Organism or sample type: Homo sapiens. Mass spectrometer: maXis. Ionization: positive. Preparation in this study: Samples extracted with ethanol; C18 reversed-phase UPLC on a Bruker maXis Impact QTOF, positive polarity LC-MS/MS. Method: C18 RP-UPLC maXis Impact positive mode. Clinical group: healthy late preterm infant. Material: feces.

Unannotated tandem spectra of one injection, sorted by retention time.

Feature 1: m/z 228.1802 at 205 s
81.0743 <23> 93.0754 <24> 95.0905 <34> 97.0708 <29> 105.0760 <37> 107.0917 <48> 109.1069 <100> 119.0922 <28> 121.1082 <26> 123.0873 <72> 125.1028 <28> 133.1082 <34> 135.0872 <22> 151.1193 <73>

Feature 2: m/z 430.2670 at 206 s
81.0759 <4> 84.0843 <4> 99.0492 <7> 102.0969 <5> 115.0450 <15> 123.1234 <17> 159.0744 <39> 160.0760 <3> 176.1015 <5> 216.1347 <100> 217.1377 <12> 242.1508 <6> 319.1248 <2> 430.2686 <11>

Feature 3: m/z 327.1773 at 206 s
131.0557 <12> 133.0703 <10> 135.0888 <15> 137.0679 <100> 149.0669 <9> 151.0848 <13> 163.0843 <23> 164.0858 <9> 166.0935 <9> 182.0920 <11> 189.1003 <9> 301.1500 <11> 325.2196 <37> 327.1798 <9>

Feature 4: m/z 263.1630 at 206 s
79.0598 <14> 81.0724 <12> 83.0904 <39> 93.0762 <12> 97.1076 <100> 107.0910 <27> 123.0867 <16> 125.1025 <87> 135.0897 <18> 153.0988 <14> 171.1108 <23> 179.1620 <16> 189.1239 <31> 227.1388 <18>

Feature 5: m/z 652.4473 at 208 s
87.0492 <6> 89.0652 <51> 131.0772 <5> 133.0933 <100> 134.0973 <8> 175.1045 <6> 177.1217 <39> 221.1500 <10> 265.1797 <5> 337.1233 <37> 338.1274 <7> 635.4189 <20> 636.4246 <7> 652.4466 <12>

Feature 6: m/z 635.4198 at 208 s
87.0494 <7> 89.0650 <70> 90.0696 <4> 133.0930 <100> 134.0968 <5> 177.1220 <29> 178.1266 <5> 213.1338 <6> 221.1450 <5> 307.1692 <4> 321.1471 <19> 323.1632 <10> 337.1242 <11> 365.1549 <4>

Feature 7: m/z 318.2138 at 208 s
89.0637 <19> 105.0395 <42> 128.1141 <87> 131.0568 <16> 144.0896 <19> 149.0678 <100> 150.0709 <70> 162.1017 <31> 167.0441 <21> 167.0784 <20> 181.0595 <14> 193.0954 <25> 208.1087 <15> 240.0960 <19>

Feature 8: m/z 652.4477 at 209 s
89.0647 <17> 103.0440 <4> 133.0934 <31> 177.1221 <15> 213.1361 <10> 221.1521 <4> 299.1213 <4> 307.1686 <6> 329.1341 <4> 337.1228 <100> 338.1273 <21> 519.2510 <4> 635.4191 <7> 652.4436 <3>

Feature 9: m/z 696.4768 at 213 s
87.0491 <6> 89.0652 <48> 131.0781 <6> 133.0934 <100> 134.0970 <6> 175.1065 <6> 177.1220 <49> 178.1259 <4> 221.1507 <10> 265.1801 <4> 511.2512 <7> 679.4493 <20> 680.4525 <7> 696.4766 <13>

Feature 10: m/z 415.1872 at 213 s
86.1011 <4> 157.1426 <10> 181.1808 <9> 208.1446 <4> 209.0611 <5> 209.1752 <7> 211.1149 <4> 227.0721 <27> 245.0844 <91> 246.0863 <9> 263.0949 <100> 264.0977 <10> 281.1067 <6> 415.1919 <8>

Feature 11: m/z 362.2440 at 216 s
58.0468 <9> 73.0331 <37> 80.0596 <21> 87.0494 <9> 89.0653 <100> 90.0698 <9> 105.0401 <45> 124.0883 <19> 133.0936 <58> 137.0672 <10> 138.0447 <10> 163.0850 <41> 177.1220 <15> 184.0536 <42>

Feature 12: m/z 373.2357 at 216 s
73.0338 <19> 80.0601 <12> 89.0656 <92> 126.0621 <17> 133.0935 <69> 137.0688 <9> 138.0613 <9> 149.0685 <23> 170.0696 <17> 177.1231 <26> 194.1285 <100> 195.1319 <17> 212.1389 <31> 240.1350 <15>

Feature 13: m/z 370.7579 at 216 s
73.0336 <17> 87.0492 <9> 89.0655 <72> 102.0743 <17> 124.0884 <11> 126.0604 <13> 133.0941 <50> 134.0970 <7> 170.0688 <7> 177.1228 <29> 194.1291 <100> 195.1332 <18> 212.1411 <52> 240.1373 <11>

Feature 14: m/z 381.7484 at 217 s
89.0650 <100> 133.0944 <88> 161.0723 <30> 174.0819 <44> 177.1226 <33> 207.0665 <63> 218.1124 <38> 233.0826 <45> 240.1267 <52> 251.0945 <70> 262.1399 <29> 277.1123 <83> 321.1420 <29> 359.2015 <46>

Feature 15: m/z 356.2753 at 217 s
69.0755 <4> 86.1022 <17> 98.1021 <100> 99.1052 <5> 100.1164 <4> 127.1311 <5> 128.1140 <4> 155.1267 <18> 163.0838 <5> 183.1959 <54> 211.1928 <31> 212.1976 <4> 239.1873 <5> 243.1841 <4>

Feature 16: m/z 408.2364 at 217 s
86.1020 <4> 120.0881 <4> 128.1142 <47> 129.1177 <3> 152.0795 <100> 153.0822 <7> 154.0957 <4> 166.0960 <6> 197.0926 <3> 215.1506 <7> 237.1735 <24> 238.1790 <3> 265.1698 <25> 266.1720 <3>

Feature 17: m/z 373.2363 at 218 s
72.0862 <7> 86.1021 <18> 114.0977 <100> 115.1007 <7> 128.1144 <70> 129.1177 <6> 149.0672 <8> 194.1284 <19> 199.1918 <8> 212.1411 <7> 227.1888 <31> 228.1905 <5> 255.1868 <6> 273.1955 <5>

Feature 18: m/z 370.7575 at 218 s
72.0856 <8> 86.1018 <15> 114.0980 <100> 115.1021 <7> 128.1142 <71> 181.1810 <10> 194.1284 <29> 195.1320 <5> 199.1915 <7> 212.1398 <13> 227.1884 <34> 231.1831 <6> 255.1845 <5> 273.1951 <6>

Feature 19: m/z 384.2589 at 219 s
58.0480 <7> 73.0340 <44> 80.0606 <18> 87.0492 <9> 89.0653 <100> 102.0747 <19> 105.0398 <5> 107.0781 <5> 124.0878 <17> 133.0934 <56> 134.0986 <5> 146.1025 <4> 149.0687 <6> 177.1227 <11>

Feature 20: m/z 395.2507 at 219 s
73.0334 <13> 80.0596 <8> 87.0488 <10> 89.0652 <100> 102.0748 <10> 113.0672 <5> 124.0891 <15> 133.0939 <81> 134.0993 <5> 144.0844 <10> 177.1220 <36> 221.1468 <10> 379.2550 <9> 393.2135 <5>

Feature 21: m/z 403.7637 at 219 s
89.0655 <100> 133.0938 <91> 144.0859 <23> 177.1221 <47> 196.0968 <26> 207.0646 <39> 233.0848 <23> 240.1259 <30> 251.0946 <54> 277.1117 <42> 285.2021 <24> 321.1391 <18> 381.2211 <36> 381.7202 <19>

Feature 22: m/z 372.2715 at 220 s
86.1021 <17> 114.0983 <100> 128.1145 <67> 144.0906 <12> 170.0711 <15> 188.0813 <13> 194.1288 <73> 212.1402 <31> 224.1897 <14> 225.1928 <15> 227.1889 <19> 240.1369 <15> 252.1874 <11> 253.1887 <14>

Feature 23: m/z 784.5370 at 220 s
87.0499 <10> 89.0652 <59> 131.0779 <10> 133.0938 <100> 134.0978 <9> 175.1068 <8> 177.1221 <49> 178.1273 <3> 221.1518 <10> 265.1792 <5> 309.2070 <4> 767.5093 <22> 768.5081 <9> 784.5369 <31>

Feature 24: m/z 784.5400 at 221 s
89.0657 <48> 103.0454 <6> 131.0786 <7> 133.0942 <100> 134.0970 <6> 175.1115 <7> 177.1237 <53> 204.0968 <7> 221.1530 <16> 516.2374 <7> 571.2822 <7> 767.5090 <24> 768.5179 <7> 784.5400 <29>

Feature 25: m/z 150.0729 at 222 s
77.0445 <23> 78.0476 <2> 95.0558 <29> 96.0594 <2> 105.0419 <100> 106.0454 <9> 150.0734 <2>

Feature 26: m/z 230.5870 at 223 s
77.0446 <6> 95.0556 <9> 105.0410 <100> 106.0447 <11> 149.0696 <49> 150.0727 <7> 161.0017 <9> 163.0382 <3> 179.0134 <22> 181.0510 <3> 197.0253 <41> 198.0288 <3> 215.0370 <60> 216.0404 <5>

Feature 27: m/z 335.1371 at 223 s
105.0407 <89> 145.0269 <8> 149.0696 <20> 161.0017 <10> 163.0385 <21> 179.0134 <20> 181.0501 <15> 197.0254 <40> 207.0677 <14> 215.0371 <60> 225.0797 <11> 230.0855 <100> 267.0720 <35> 285.0835 <53>

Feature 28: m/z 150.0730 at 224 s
77.0445 <23> 78.0481 <2> 95.0557 <31> 96.0591 <2> 105.0420 <100> 106.0458 <8> 150.0726 <2>

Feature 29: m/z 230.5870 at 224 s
77.0445 <6> 95.0555 <9> 105.0410 <100> 106.0445 <10> 149.0696 <51> 150.0728 <6> 161.0016 <9> 163.0384 <4> 179.0134 <26> 181.0499 <4> 197.0250 <45> 198.0284 <3> 215.0367 <71> 216.0394 <4>

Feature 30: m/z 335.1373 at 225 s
105.0407 <100> 149.0698 <26> 161.0018 <10> 163.0379 <22> 179.0134 <22> 181.0498 <17> 197.0254 <42> 207.0674 <14> 215.0368 <67> 225.0797 <11> 230.0854 <98> 249.0595 <8> 267.0714 <33> 285.0837 <54>

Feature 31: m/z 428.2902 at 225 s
73.0337 <34> 80.0606 <17> 87.0498 <19> 89.0660 <100> 90.0697 <10> 102.0742 <38> 105.0401 <25> 124.0889 <25> 133.0944 <93> 149.0713 <16> 177.1241 <32> 233.0924 <16> 273.0854 <11> 425.2476 <9>

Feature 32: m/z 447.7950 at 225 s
89.0656 <84> 102.0744 <14> 133.0941 <100> 144.0857 <20> 149.0689 <18> 169.1441 <15> 177.1239 <61> 221.1519 <16> 233.0908 <42> 234.0965 <33> 235.0993 <29> 251.0954 <19> 277.1140 <14> 425.2504 <25>

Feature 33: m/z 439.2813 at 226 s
73.0346 <3> 80.0613 <2> 87.0509 <4> 89.0658 <24> 102.0740 <5> 124.0886 <4> 133.0944 <27> 162.1013 <2> 177.1232 <9> 221.1536 <3> 233.0935 <100> 234.0979 <3> 239.0151 <2> 283.0448 <3>

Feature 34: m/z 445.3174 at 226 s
89.0659 <5> 133.0944 <6> 144.0870 <1> 177.1232 <3> 233.0933 <100> 234.0969 <13> 235.0978 <2> 251.0968 <1> 262.1439 <1> 277.1131 <1> 425.2515 <1>

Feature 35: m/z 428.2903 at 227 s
73.0336 <28> 80.0595 <25> 87.0505 <17> 89.0660 <100> 102.0734 <28> 105.0410 <34> 111.0843 <9> 124.0871 <14> 133.0948 <70> 149.0704 <16> 155.0983 <9> 177.1232 <14> 221.1459 <8> 233.0929 <23>

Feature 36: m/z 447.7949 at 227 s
87.0514 <18> 89.0657 <100> 102.0741 <18> 133.0940 <95> 144.0887 <27> 149.0694 <19> 177.1235 <49> 218.1132 <17> 221.1525 <17> 233.0923 <79> 234.0969 <57> 235.1003 <34> 251.0962 <17> 425.2510 <21>

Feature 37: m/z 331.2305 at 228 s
105.0403 <29> 106.0421 <3> 149.0696 <100> 150.0728 <10> 151.0493 <3> 197.0245 <2> 215.0371 <3> 227.1336 <3> 230.0852 <3> 255.1299 <8> 285.0835 <2> 294.2609 <5> 329.2133 <10> 331.2306 <84>

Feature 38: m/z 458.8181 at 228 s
73.0341 <13> 80.0599 <7> 87.0491 <8> 89.0654 <87> 102.0740 <16> 124.0882 <17> 131.0783 <7> 133.0944 <100> 155.1099 <9> 177.1243 <39> 233.0930 <22> 247.0738 <9> 251.1790 <10> 457.2683 <8>

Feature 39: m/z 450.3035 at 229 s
73.0340 <21> 80.0597 <11> 87.0509 <16> 89.0653 <93> 102.0749 <33> 111.0787 <11> 124.0887 <27> 133.0946 <100> 146.1044 <8> 155.1104 <8> 177.1228 <32> 233.0927 <11> 447.2649 <8> 447.7656 <9>

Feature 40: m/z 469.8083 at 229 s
89.0657 <66> 102.0743 <14> 124.0889 <12> 133.0943 <100> 144.0870 <29> 177.1227 <55> 218.1140 <12> 221.1531 <13> 233.0868 <11> 240.1273 <12> 251.0970 <13> 277.1132 <11> 353.2674 <18> 447.2658 <13>

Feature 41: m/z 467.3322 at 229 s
89.0660 <70> 102.0751 <11> 124.0890 <15> 133.0943 <100> 144.0855 <17> 177.1234 <58> 221.1532 <14> 240.1272 <10> 251.0947 <12> 262.1416 <10> 277.1144 <15> 344.1935 <11> 353.2673 <16> 447.2644 <12>

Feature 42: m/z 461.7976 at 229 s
73.0331 <9> 80.0604 <12> 87.0511 <10> 89.0657 <81> 102.0745 <9> 124.0895 <16> 133.0944 <100> 134.0979 <6> 144.0866 <9> 177.1228 <39> 221.1508 <9> 233.0936 <22> 251.1781 <20> 444.2419 <5>

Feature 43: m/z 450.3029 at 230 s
73.0337 <28> 89.0655 <100> 102.0752 <34> 133.0948 <58> 137.1036 <22> 149.0684 <25> 177.1221 <23> 233.0923 <16> 257.0818 <16> 269.2055 <16> 275.0981 <26> 285.0842 <15> 293.2252 <13> 311.2190 <20>

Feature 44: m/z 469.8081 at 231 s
73.0337 <11> 80.0605 <14> 87.0485 <12> 89.0656 <79> 102.0729 <16> 133.0946 <100> 177.1227 <28> 263.1027 <11> 309.1077 <17> 344.1930 <17> 353.2707 <17> 394.1988 <13> 467.2563 <12> 467.2874 <15>

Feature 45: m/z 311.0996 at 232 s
92.0555 <22> 108.0511 <38> 127.0578 <4> 141.0616 <4> 154.0707 <11> 155.0780 <8> 156.0210 <40> 156.0863 <100> 157.0893 <6> 173.0686 <8> 218.0359 <7> 230.0935 <4> 245.1181 <10> 311.0997 <16>

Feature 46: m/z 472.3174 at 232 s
73.0337 <22> 80.0598 <18> 87.0496 <14> 89.0657 <96> 102.0745 <28> 111.0805 <10> 124.0894 <28> 133.0942 <100> 134.0973 <9> 146.1012 <8> 155.1095 <9> 177.1221 <29> 265.1578 <8> 469.2801 <8>

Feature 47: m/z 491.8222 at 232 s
89.0659 <66> 102.0747 <13> 124.0885 <10> 133.0941 <100> 134.0990 <6> 138.0629 <8> 144.0856 <21> 166.1006 <16> 177.1238 <49> 207.0646 <7> 221.1515 <10> 251.0955 <7> 277.1129 <8> 469.2770 <9>

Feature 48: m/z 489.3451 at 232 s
80.0606 <10> 89.0650 <80> 102.0740 <15> 124.0880 <11> 133.0948 <100> 134.0980 <12> 144.0858 <21> 155.1084 <17> 166.0999 <14> 177.1234 <60> 180.1138 <10> 221.1529 <19> 251.0957 <14> 277.1153 <20>

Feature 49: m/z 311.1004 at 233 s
92.0554 <25> 108.0511 <41> 127.0583 <4> 141.0620 <4> 154.0711 <12> 155.0783 <8> 156.0214 <39> 156.0866 <100> 157.0892 <6> 173.0692 <7> 218.0366 <8> 230.0945 <4> 245.1187 <11> 311.1001 <16>

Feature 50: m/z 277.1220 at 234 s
79.0609 <3> 105.0414 <5> 107.0572 <4> 116.0676 <4> 117.0778 <5> 123.0897 <3> 135.0890 <4> 149.0715 <3> 149.1073 <4> 211.0878 <12> 215.0365 <3> 225.1079 <7> 237.1049 <4> 277.1219 <100>

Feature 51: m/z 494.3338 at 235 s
73.0343 <23> 80.0605 <37> 87.0499 <24> 89.0653 <76> 102.0742 <27> 124.0885 <32> 133.0948 <100> 177.1237 <24> 215.0381 <10> 233.0950 <10> 283.1727 <24> 285.0821 <12> 491.2924 <18> 492.2947 <10>

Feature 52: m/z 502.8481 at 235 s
80.0612 <10> 87.0498 <9> 89.0660 <77> 102.0748 <24> 124.0883 <18> 133.0941 <100> 134.0985 <11> 144.0860 <9> 146.1065 <9> 155.1111 <9> 177.1228 <37> 277.1234 <9> 285.0842 <9> 501.2858 <11>

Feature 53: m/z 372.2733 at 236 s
72.0864 <7> 86.1022 <21> 105.0380 <8> 114.0987 <100> 115.1019 <6> 128.1149 <66> 129.1199 <5> 147.1283 <6> 149.0686 <12> 159.1254 <5> 164.1225 <5> 199.1924 <7> 227.1907 <28> 231.1882 <5>

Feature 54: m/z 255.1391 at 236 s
81.0777 <2> 85.0339 <3> 95.0585 <3> 95.0915 <4> 105.0403 <69> 106.0440 <6> 119.0944 <4> 121.0370 <15> 123.0899 <3> 141.1010 <4> 149.0693 <100> 150.0734 <7> 151.0820 <4> 169.0957 <3>

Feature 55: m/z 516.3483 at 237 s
73.0335 <20> 80.0605 <24> 87.0494 <9> 89.0662 <88> 102.0749 <29> 124.0887 <18> 133.0945 <100> 134.1007 <9> 146.1035 <13> 177.1237 <25> 211.1834 <12> 305.1573 <25> 462.2978 <9> 513.3146 <10>

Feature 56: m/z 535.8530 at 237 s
87.0504 <10> 89.0660 <69> 90.0693 <6> 102.0745 <14> 131.0790 <7> 133.0944 <100> 144.0867 <31> 155.1091 <6> 166.1010 <16> 177.1234 <61> 221.1513 <14> 240.1275 <6> 277.1141 <7> 325.1473 <6>

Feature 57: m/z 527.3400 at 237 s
80.0605 <8> 87.0489 <8> 89.0659 <76> 102.0746 <17> 124.0893 <18> 126.0298 <10> 133.0947 <100> 135.0893 <8> 144.0873 <16> 166.1015 <8> 177.1234 <42> 221.1538 <11> 267.1902 <8> 331.2280 <9>

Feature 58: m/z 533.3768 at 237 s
89.0657 <67> 102.0734 <11> 124.0886 <9> 133.0942 <100> 144.0858 <24> 166.1010 <18> 177.1233 <51> 221.1533 <12> 277.1151 <9> 295.2229 <19> 313.2371 <19> 331.2496 <18> 435.2472 <12> 452.2748 <19>

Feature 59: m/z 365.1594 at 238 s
105.0398 <42> 135.0587 <21> 149.0670 <37> 174.0835 <24> 196.0967 <22> 207.0667 <63> 215.0347 <34> 233.0824 <35> 251.0958 <48> 277.1156 <26> 347.2013 <28> 349.2236 <23> 363.2077 <42> 365.1589 <100>

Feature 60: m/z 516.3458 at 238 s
89.0655 <42> 126.0299 <57> 133.0945 <39> 147.1268 <21> 159.1262 <21> 161.1437 <21> 199.1609 <35> 208.0767 <22> 305.1558 <58> 337.2729 <47> 426.2302 <26> 462.2968 <100> 463.2996 <31> 480.3082 <17>
